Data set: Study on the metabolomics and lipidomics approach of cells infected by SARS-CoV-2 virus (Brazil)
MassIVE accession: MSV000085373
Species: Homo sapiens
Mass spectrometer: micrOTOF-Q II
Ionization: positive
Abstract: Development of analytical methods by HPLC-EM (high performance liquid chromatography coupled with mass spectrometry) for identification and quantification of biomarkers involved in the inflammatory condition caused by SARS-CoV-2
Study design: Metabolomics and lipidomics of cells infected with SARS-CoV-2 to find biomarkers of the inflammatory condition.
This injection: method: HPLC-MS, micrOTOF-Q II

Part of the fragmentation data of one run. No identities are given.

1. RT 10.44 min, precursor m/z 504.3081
461.2624   100
504.3115   59
462.2661   23
443.2618   20
445.2633   14
103.0396   8
208.9429   5
444.2917   5
297.1290   5
116.0245   4
345.9962   4
461.0097   4
104.1074   4
444.1677   4
104.0412   4
199.1456   4
407.3625   4
464.1635   4

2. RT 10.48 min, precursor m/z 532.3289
486.1386   100
473.2580   75
327.0948   40
104.1032   27
487.1450   25
474.2701   23
329.2094   19
105.0665   15
308.0395   14
486.2943   14
115.0423   12
398.0715   12
458.1532   11
313.3624   10
483.8730   10
266.0046   10
530.1259   10
435.1688   9

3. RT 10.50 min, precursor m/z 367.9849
324.0016   100
95.0803   66
280.0105   48
107.0923   47
264.9945   44
325.0034   36
287.2657   33
324.1858   29
105.0726   27
135.1222   24
106.0745   23
119.0757   23
121.1041   22
326.0136   22
366.2578   22
321.0247   21
109.1128   20
236.0120   19

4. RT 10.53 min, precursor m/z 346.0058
302.0201   100
112.0956   56
303.0245   23
346.0078   17
111.0867   15
258.0266   13
299.1885   10
115.9744   9
97.0631   9
98.0810   8
106.0769   8
113.9564   7
156.0169   7
311.2580   7
300.0278   7
303.8982   7
242.0220   7
277.0042   7

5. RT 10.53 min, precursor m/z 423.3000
423.3047   100
421.1691   10
407.3519   6
236.2663   4
365.1910   4
95.0772   3
131.0766   3
115.0672   2
301.2656   2
327.0619   2
309.1548   2
110.0961   2
133.0767   2
421.0388   1
279.0482   1
420.0190   1
421.4188   1
363.1778   1

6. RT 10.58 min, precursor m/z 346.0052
302.0210   100
303.0219   23
112.0923   18
113.1004   13
95.0543   12
97.0750   12
346.0099   11
132.9829   10
258.0219   9
145.9730   8
344.3458   7
106.0830   7
117.0228   7
111.0813   7
256.0363   7
99.9836   7
312.1778   6
93.0626   6

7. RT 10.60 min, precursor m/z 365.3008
302.0193   100
346.0137   29
112.0940   20
303.0148   15
264.9829   14
97.0692   13
347.0082   12
303.1338   10
258.0320   9
323.9939   8
180.9437   6
291.1404   6
304.0341   6
99.0788   5
329.2488   5
259.0258   5
277.2249   5
363.1297   5

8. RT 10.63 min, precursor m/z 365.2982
302.0138   100
346.0031   72
303.0134   32
112.0961   27
323.9974   19
346.9968   18
99.0917   13
258.0240   13
262.9815   11
113.9937   9
157.0231   8
264.9940   8
98.0719   7
160.0901   6
160.9601   6
128.9742   5
347.0947   5
95.0613   5

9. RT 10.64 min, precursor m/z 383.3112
324.0016   100
277.2129   47
112.0946   34
302.0058   32
264.9696   31
367.9918   30
381.3276   28
344.9383   23
131.9749   22
339.9674   22
381.1111   21
103.0556   18
295.2297   18
296.2279   17
330.2354   16
303.3149   15
147.1250   15
345.8980   15

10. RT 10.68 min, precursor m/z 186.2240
130.1623   100
186.2234   72
130.0716   12
128.1506   5

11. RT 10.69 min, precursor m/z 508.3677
104.1037   100
124.9944   33
339.2488   23
105.1083   12
492.3384   12
106.0645   10
98.9787   9
440.7212   8
184.0737   7
105.0320   6
367.3102   5
351.3282   5
122.0571   5
506.3714   5
350.2464   5
479.7943   5
322.0953   4
474.3282   4

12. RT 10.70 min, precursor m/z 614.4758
415.2502   100
416.2556   26
614.4816   25
371.2324   18
455.9693   11
405.9274   9
597.4539   9
596.3718   6
518.3127   6
309.1875   5
417.2512   5
396.0367   5
414.9563   4
612.8051   4
112.0423   4
457.9834   4
498.0192   4
325.1449   3

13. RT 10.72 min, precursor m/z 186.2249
130.1583   100
186.2267   35
131.1565   28
115.1291   17
96.9610   15
109.0108   15
175.1114   6
130.0418   5
131.0355   2

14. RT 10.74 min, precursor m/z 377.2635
377.2654   100
110.0644   12
287.2006   11
315.9975   11
353.9702   11
254.9776   9
344.0187   9
301.1263   9
315.2234   8
363.3230   8
341.2650   5
300.8734   4
319.1910   4
276.9257   4
299.2717   4
323.2158   1

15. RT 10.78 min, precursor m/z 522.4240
350.1108   100
104.1033   57
106.0625   52
520.3165   41
145.1118   40
125.0010   39
98.9838   25
292.0923   23
184.0812   21
505.4128   20
504.3195   17
386.8384   17
503.3332   16
279.2247   16
283.1656   16
352.3143   16
385.1729   15
393.3410   15

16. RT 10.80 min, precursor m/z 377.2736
375.3132   100
361.2794   71
253.2123   62
97.0607   58
105.0674   58
320.1402   58
116.0468   55
299.0832   52
109.0978   45
275.1954   41
104.9298   21
374.9648   19
157.8501   15
294.8372   11

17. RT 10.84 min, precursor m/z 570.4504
371.2268   100
383.3085   52
553.4166   25
372.2317   17
327.2000   11
333.0842   9
481.2181   8
353.2097   8
346.0146   8
136.0822   7
368.3494   7
419.3300   7
472.1641   7
382.1355   6
292.1331   6
334.1090   6
425.3294   6
549.7867   6

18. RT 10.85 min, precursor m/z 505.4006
461.2663   100
103.0342   74
104.1113   41
414.9524   38
106.0789   33
112.0852   31
455.3471   26
123.0617   25
126.0608   25
281.1751   25
460.2157   25
281.0584   23
114.0280   22
502.2909   22
325.0249   22
339.2567   22
348.1825   22
449.3442   21

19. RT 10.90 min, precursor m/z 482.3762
283.1745   100
341.3018   96
480.3372   26
339.2734   18
342.3105   15
447.3134   13
281.1524   11
284.1720   10
431.3720   9
329.2444   9
335.3340   9
104.1020   9
441.3311   8
419.9517   8
361.3021   8
297.0731   7
343.2276   7
421.2587   7

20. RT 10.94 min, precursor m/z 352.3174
335.2859   100
123.1114   37
336.3116   28
317.2664   26
307.2904   20
93.0638   17
111.1232   17
318.3277   16
289.2710   14
293.2499   13
338.1535   12
350.1967   10
290.2942   10
265.2156   10
299.2934   10
309.1680   10
313.2952   9
294.2646   9

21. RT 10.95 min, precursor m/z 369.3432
369.3483   100
287.2746   25
95.0810   23
264.9938   19
107.0767   19
109.1008   18
324.0004   18
105.0747   14
324.3171   13
119.0790   12
273.2541   12
324.9995   12
142.1605   10
121.1272   10
93.0711   10
103.0360   10
91.0501   9
268.1020   9

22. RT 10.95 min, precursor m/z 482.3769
341.3058   100
283.1814   54
441.3281   27
403.3391   20
465.3769   17
342.3078   14
119.0874   13
480.3293   13
431.3627   12
337.1679   12
367.9296   12
105.0672   12
420.3820   12
310.2918   12
375.2701   12
449.3246   11
315.2408   11
385.9753   11

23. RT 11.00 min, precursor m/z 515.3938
513.3493   100
459.2349   95
346.0048   84
457.3133   80
296.2319   60
365.2646   58
343.1328   56
121.0541   52
473.3166   51
309.2056   50
327.1917   50
91.0536   48
359.9561   48
241.2026   46
459.4165   44
512.4579   44
283.1871   43
313.2278   43

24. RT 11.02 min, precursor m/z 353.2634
353.2670   100
335.2942   29
317.2789   17
305.2473   10
331.3124   9
336.3036   9
97.0963   8
111.0399   8
105.0654   7
351.0843   7
109.0976   7
131.0650   7
222.1456   5
300.2755   5
299.3174   5
335.7518   5
335.8915   5
335.1404   4

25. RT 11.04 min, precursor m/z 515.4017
513.3583   100
356.6924   67
283.2421   66
108.0858   63
381.2558   63
457.3375   62
459.2561   58
301.2923   47
328.2019   47
439.3144   47
143.0328   44
258.0273   42
107.1195   40
302.1451   40
432.4150   40
329.3401   37
404.3564   37
361.2903   36

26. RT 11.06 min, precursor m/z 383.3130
295.2136   100
94.0686   79
101.0608   79
91.0492   68
277.1812   60
356.3538   60
281.2361   56
105.0595   54
305.1634   54
349.2795   54
93.0649   53
302.0182   53
367.3315   47
381.2535   47
320.1733   46
366.3207   46
126.0355   43
367.9876   40

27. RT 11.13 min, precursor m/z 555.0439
324.0549   100
125.0056   46
126.0157   29
326.0596   25
371.2259   24
277.0273   17
396.0526   14
112.0258   14
293.0709   13
355.0981   12
283.0330   12
539.4036   11
553.2388   11
156.0268   10
535.4048   10
140.0125   10
368.0439   10
308.0724   9

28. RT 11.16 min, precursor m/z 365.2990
346.0077   100
302.0146   55
264.9986   19
323.0255   18
328.2611   17
283.2689   17
122.9695   16
107.1052   16
363.2833   15
257.9528   14
330.2163   12
305.0952   8
347.0071   7
349.3524   6
302.9969   5
255.0456   5

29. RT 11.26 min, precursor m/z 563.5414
282.2757   100
283.2817   15
265.2621   11
561.4155   10
531.3914   8
269.1718   8
547.3286   7
337.2598   7
109.1067   6
497.5590   5
491.3644   5
531.5959   4
343.0789   4
546.3367   4
410.3245   4
530.9372   4
302.0204   4
135.1189   4

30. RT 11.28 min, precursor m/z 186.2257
130.1555   100
128.1407   30
116.0718   18
